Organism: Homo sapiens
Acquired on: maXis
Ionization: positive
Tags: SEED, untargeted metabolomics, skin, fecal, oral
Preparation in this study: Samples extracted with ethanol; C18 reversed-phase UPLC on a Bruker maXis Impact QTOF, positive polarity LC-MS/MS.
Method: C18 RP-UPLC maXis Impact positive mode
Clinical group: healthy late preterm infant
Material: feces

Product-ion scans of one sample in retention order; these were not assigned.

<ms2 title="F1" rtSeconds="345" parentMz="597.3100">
<ms2>
<p mass="597.311" rel="100"/>
<p mass="595.331" rel="48"/>
<p mass="594.318" rel="5"/>
<p mass="437.203" rel="6"/>
<p mass="410.212" rel="5"/>
<p mass="409.212" rel="16"/>
<p mass="407.047" rel="6"/>
<p mass="387.228" rel="3"/>
<p mass="373.151" rel="3"/>
<p mass="369.184" rel="3"/>
<p mass="357.197" rel="4"/>
<p mass="353.187" rel="4"/>
<p mass="351.173" rel="3"/>
<p mass="337.093" rel="5"/>
<p mass="335.210" rel="3"/>
<p mass="319.136" rel="5"/>
<p mass="285.116" rel="3"/>
<p mass="281.129" rel="3"/>
<p mass="227.123" rel="7"/>
<p mass="211.087" rel="6"/>
<p mass="189.108" rel="6"/>
<p mass="125.095" rel="3"/>
</ms2>
</ms2>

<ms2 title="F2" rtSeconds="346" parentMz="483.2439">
<ms2>
<p mass="483.245" rel="100"/>
<p mass="481.227" rel="5"/>
<p mass="407.045" rel="8"/>
<p mass="299.135" rel="6"/>
<p mass="295.144" rel="21"/>
<p mass="267.113" rel="8"/>
<p mass="239.120" rel="20"/>
<p mass="215.019" rel="5"/>
<p mass="211.090" rel="5"/>
<p mass="197.009" rel="5"/>
<p mass="189.110" rel="7"/>
<p mass="171.100" rel="7"/>
<p mass="163.070" rel="5"/>
<p mass="153.088" rel="6"/>
<p mass="151.110" rel="5"/>
<p mass="149.132" rel="5"/>
<p mass="139.071" rel="5"/>
<p mass="137.094" rel="7"/>
<p mass="135.079" rel="6"/>
<p mass="107.084" rel="11"/>
<p mass="97.101" rel="7"/>
<p mass="81.069" rel="6"/>
</ms2>
</ms2>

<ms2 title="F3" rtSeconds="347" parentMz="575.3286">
<ms2>
<p mass="573.313" rel="8"/>
<p mass="399.228" rel="9"/>
<p mass="398.300" rel="4"/>
<p mass="397.299" rel="13"/>
<p mass="369.219" rel="5"/>
<p mass="366.129" rel="11"/>
<p mass="365.129" rel="31"/>
<p mass="338.098" rel="14"/>
<p mass="337.097" rel="100"/>
<p mass="335.211" rel="12"/>
<p mass="293.201" rel="6"/>
<p mass="262.106" rel="13"/>
<p mass="261.104" rel="57"/>
<p mass="245.133" rel="20"/>
<p mass="233.071" rel="4"/>
<p mass="229.136" rel="7"/>
<p mass="227.122" rel="37"/>
<p mass="193.117" rel="4"/>
<p mass="189.109" rel="22"/>
<p mass="171.097" rel="11"/>
<p mass="153.087" rel="4"/>
<p mass="125.093" rel="17"/>
</ms2>
</ms2>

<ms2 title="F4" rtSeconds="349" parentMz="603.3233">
<ms2>
<p mass="586.315" rel="6"/>
<p mass="585.314" rel="16"/>
<p mass="568.308" rel="5"/>
<p mass="567.304" rel="14"/>
<p mass="549.295" rel="7"/>
<p mass="416.225" rel="14"/>
<p mass="415.223" rel="58"/>
<p mass="398.215" rel="14"/>
<p mass="397.213" rel="59"/>
<p mass="379.204" rel="10"/>
<p mass="365.126" rel="8"/>
<p mass="245.133" rel="13"/>
<p mass="228.126" rel="14"/>
<p mass="227.122" rel="100"/>
<p mass="190.112" rel="4"/>
<p mass="189.108" rel="50"/>
<p mass="171.098" rel="26"/>
<p mass="153.088" rel="12"/>
<p mass="143.103" rel="5"/>
<p mass="125.094" rel="32"/>
<p mass="107.084" rel="5"/>
<p mass="97.099" rel="10"/>
</ms2>
</ms2>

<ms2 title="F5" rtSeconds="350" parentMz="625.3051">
<ms2>
<p mass="625.305" rel="16"/>
<p mass="623.018" rel="27"/>
<p mass="622.015" rel="100"/>
<p mass="558.003" rel="4"/>
<p mass="540.996" rel="2"/>
<p mass="539.993" rel="11"/>
<p mass="477.979" rel="5"/>
<p mass="475.983" rel="3"/>
<p mass="455.976" rel="2"/>
<p mass="437.203" rel="4"/>
<p mass="393.961" rel="3"/>
</ms2>
</ms2>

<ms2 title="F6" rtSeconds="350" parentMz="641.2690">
<ms2>
<p mass="641.269" rel="100"/>
<p mass="639.317" rel="8"/>
<p mass="638.379" rel="4"/>
<p mass="472.181" rel="11"/>
<p mass="471.180" rel="44"/>
<p mass="455.175" rel="4"/>
<p mass="454.173" rel="17"/>
<p mass="453.170" rel="74"/>
<p mass="415.155" rel="14"/>
<p mass="338.102" rel="6"/>
<p mass="337.231" rel="6"/>
<p mass="337.096" rel="27"/>
<p mass="335.212" rel="21"/>
<p mass="324.128" rel="6"/>
<p mass="301.085" rel="7"/>
<p mass="263.075" rel="19"/>
<p mass="245.063" rel="9"/>
<p mass="228.127" rel="6"/>
<p mass="227.123" rel="51"/>
<p mass="151.071" rel="5"/>
<p mass="149.055" rel="7"/>
<p mass="125.092" rel="6"/>
</ms2>
</ms2>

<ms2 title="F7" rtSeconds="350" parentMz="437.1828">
<ms2>
<p mass="437.181" rel="100"/>
<p mass="435.262" rel="37"/>
<p mass="434.243" rel="10"/>
<p mass="387.194" rel="6"/>
<p mass="369.185" rel="15"/>
<p mass="365.153" rel="6"/>
<p mass="351.177" rel="7"/>
<p mass="268.122" rel="6"/>
<p mass="261.093" rel="7"/>
<p mass="247.084" rel="14"/>
<p mass="239.123" rel="7"/>
<p mass="231.082" rel="7"/>
<p mass="229.071" rel="7"/>
<p mass="215.014" rel="6"/>
<p mass="197.006" rel="7"/>
<p mass="173.114" rel="6"/>
<p mass="149.057" rel="6"/>
<p mass="135.114" rel="8"/>
<p mass="107.083" rel="7"/>
<p mass="85.028" rel="5"/>
</ms2>
</ms2>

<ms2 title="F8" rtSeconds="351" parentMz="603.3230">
<ms2>
<p mass="586.320" rel="7"/>
<p mass="585.314" rel="21"/>
<p mass="567.306" rel="16"/>
<p mass="549.291" rel="7"/>
<p mass="416.227" rel="13"/>
<p mass="415.224" rel="55"/>
<p mass="398.214" rel="15"/>
<p mass="397.212" rel="56"/>
<p mass="379.205" rel="12"/>
<p mass="366.130" rel="12"/>
<p mass="365.128" rel="29"/>
<p mass="335.213" rel="8"/>
<p mass="277.208" rel="11"/>
<p mass="261.103" rel="10"/>
<p mass="245.133" rel="15"/>
<p mass="228.127" rel="12"/>
<p mass="227.123" rel="100"/>
<p mass="189.108" rel="59"/>
<p mass="171.099" rel="32"/>
<p mass="153.088" rel="14"/>
<p mass="125.094" rel="30"/>
<p mass="97.099" rel="8"/>
</ms2>
</ms2>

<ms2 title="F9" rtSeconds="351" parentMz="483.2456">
<ms2>
<p mass="483.244" rel="100"/>
<p mass="481.266" rel="7"/>
<p mass="423.192" rel="4"/>
<p mass="371.200" rel="3"/>
<p mass="369.185" rel="6"/>
<p mass="351.181" rel="4"/>
<p mass="277.205" rel="3"/>
<p mass="247.079" rel="6"/>
<p mass="245.065" rel="3"/>
<p mass="231.088" rel="3"/>
<p mass="225.147" rel="3"/>
<p mass="225.108" rel="13"/>
<p mass="206.123" rel="2"/>
<p mass="183.098" rel="7"/>
<p mass="165.089" rel="13"/>
<p mass="149.057" rel="3"/>
<p mass="147.075" rel="3"/>
<p mass="137.090" rel="3"/>
<p mass="135.115" rel="3"/>
<p mass="119.083" rel="3"/>
<p mass="107.081" rel="2"/>
<p mass="105.028" rel="3"/>
</ms2>
</ms2>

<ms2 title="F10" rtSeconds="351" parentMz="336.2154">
<ms2>
<p mass="336.216" rel="100"/>
<p mass="294.237" rel="59"/>
<p mass="276.228" rel="15"/>
<p mass="259.162" rel="19"/>
<p mass="247.080" rel="24"/>
<p mass="229.066" rel="14"/>
<p mass="215.018" rel="33"/>
<p mass="203.053" rel="13"/>
<p mass="197.009" rel="29"/>
<p mass="163.071" rel="15"/>
<p mass="151.065" rel="16"/>
<p mass="150.059" rel="22"/>
<p mass="149.058" rel="28"/>
<p mass="117.067" rel="14"/>
<p mass="111.042" rel="17"/>
<p mass="109.098" rel="19"/>
<p mass="107.082" rel="17"/>
<p mass="105.031" rel="46"/>
<p mass="100.110" rel="16"/>
<p mass="95.050" rel="18"/>
<p mass="93.068" rel="29"/>
<p mass="81.069" rel="16"/>
</ms2>
</ms2>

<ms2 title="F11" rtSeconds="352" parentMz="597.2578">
<ms2>
<p mass="597.257" rel="100"/>
<p mass="595.296" rel="28"/>
<p mass="594.321" rel="5"/>
<p mass="407.197" rel="3"/>
<p mass="385.339" rel="5"/>
<p mass="370.190" rel="3"/>
<p mass="369.184" rel="5"/>
<p mass="368.327" rel="4"/>
<p mass="367.327" rel="20"/>
<p mass="335.212" rel="3"/>
<p mass="313.145" rel="4"/>
<p mass="312.135" rel="9"/>
<p mass="311.132" rel="55"/>
<p mass="311.091" rel="4"/>
<p mass="299.128" rel="5"/>
<p mass="298.120" rel="14"/>
<p mass="297.116" rel="58"/>
<p mass="285.116" rel="3"/>
<p mass="283.141" rel="6"/>
<p mass="279.108" rel="3"/>
<p mass="227.121" rel="4"/>
<p mass="141.015" rel="7"/>
</ms2>
</ms2>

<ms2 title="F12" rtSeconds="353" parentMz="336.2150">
<ms2>
<p mass="336.216" rel="100"/>
<p mass="294.236" rel="79"/>
<p mass="276.225" rel="25"/>
<p mass="215.019" rel="46"/>
<p mass="197.007" rel="26"/>
<p mass="163.071" rel="73"/>
<p mass="159.074" rel="21"/>
<p mass="155.101" rel="19"/>
<p mass="150.060" rel="26"/>
<p mass="149.057" rel="68"/>
<p mass="135.113" rel="26"/>
<p mass="135.077" rel="25"/>
<p mass="131.082" rel="31"/>
<p mass="121.061" rel="36"/>
<p mass="119.084" rel="23"/>
<p mass="117.066" rel="32"/>
<p mass="111.041" rel="27"/>
<p mass="109.098" rel="24"/>
<p mass="107.045" rel="22"/>
<p mass="105.067" rel="28"/>
<p mass="105.032" rel="29"/>
<p mass="79.054" rel="30"/>
</ms2>
</ms2>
